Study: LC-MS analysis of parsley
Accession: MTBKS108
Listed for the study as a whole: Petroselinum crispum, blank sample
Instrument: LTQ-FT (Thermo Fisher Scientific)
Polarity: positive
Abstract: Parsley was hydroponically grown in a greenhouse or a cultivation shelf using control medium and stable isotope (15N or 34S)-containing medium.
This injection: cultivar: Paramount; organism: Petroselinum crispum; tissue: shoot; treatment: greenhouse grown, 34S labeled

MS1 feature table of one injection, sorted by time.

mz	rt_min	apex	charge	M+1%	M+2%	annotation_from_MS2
541.1353	56.99	1.6e5	1	27	-
576.1569	56.99	1.3e5	1	32	6
377.0872	56.99	1.3e5	-	-	-
576.1708	57.03	3.5e6	1	25	-
413.1078	57.03	1.8e6	1	15	-
807.2003	57.03	3.8e5	1	37	-
436.1245	57.03	2.9e5	1	22	-
1183.2829	57.06	1.7e5	1	54	-
559.1315	57.06	1.6e5	-	-	-
1134.3110	57.15	1.3e6	1	54	19
833.2498	57.46	3.8e5	1	34	8
473.1443	57.53	1.3e5	1	22	3
305.1018	58.44	2.8e5	-	-	-
490.1706	58.48	2.0e5	1	22	3
651.1557	58.62	1.7e5	1	26	4
735.2112	58.65	1.1e6	1	32	7
559.1445	58.87	1.8e5	1	27	3
634.2130	59.20	1.3e5	1	29	6
735.2129	59.38	1.4e5	1	37	8
983.3188	59.76	1.2e5	1	47	16
559.1442	59.83	3.5e5	1	25	3
576.1708	59.83	3.0e5	1	26	4
1112.3706	62.66	1.4e5	2	79	-
1112.6209	62.83	1.5e5	1	12	-
651.1555	63.22	1.3e5	1	27	6
928.4622	64.23	3.1e5	1	43	12
926.4673	64.23	1.4e5	1	48	-
316.2844	64.46	2.2e5	1	17	2	C18H38NO3+
666.3691	65.51	2.1e5	1	28	6
446.2598	68.22	1.9e5	1	15	6
490.2860	68.22	1.9e5	1	16	6
552.2537	70.39	2.0e5	1	29	3
1092.3167	70.52	1.5e5	1	21	-
1092.0659	70.52	1.3e5	2	110	-
247.0600	71.73	1.2e5	1	14	-
217.0495	72.00	4.3e5	1	11	1
217.0494	72.07	4.4e5	1	11	1
694.3998	72.10	4.8e5	1	32	6
677.3737	72.10	2.6e5	1	35	7
599.4092	72.74	3.2e5	1	38	7
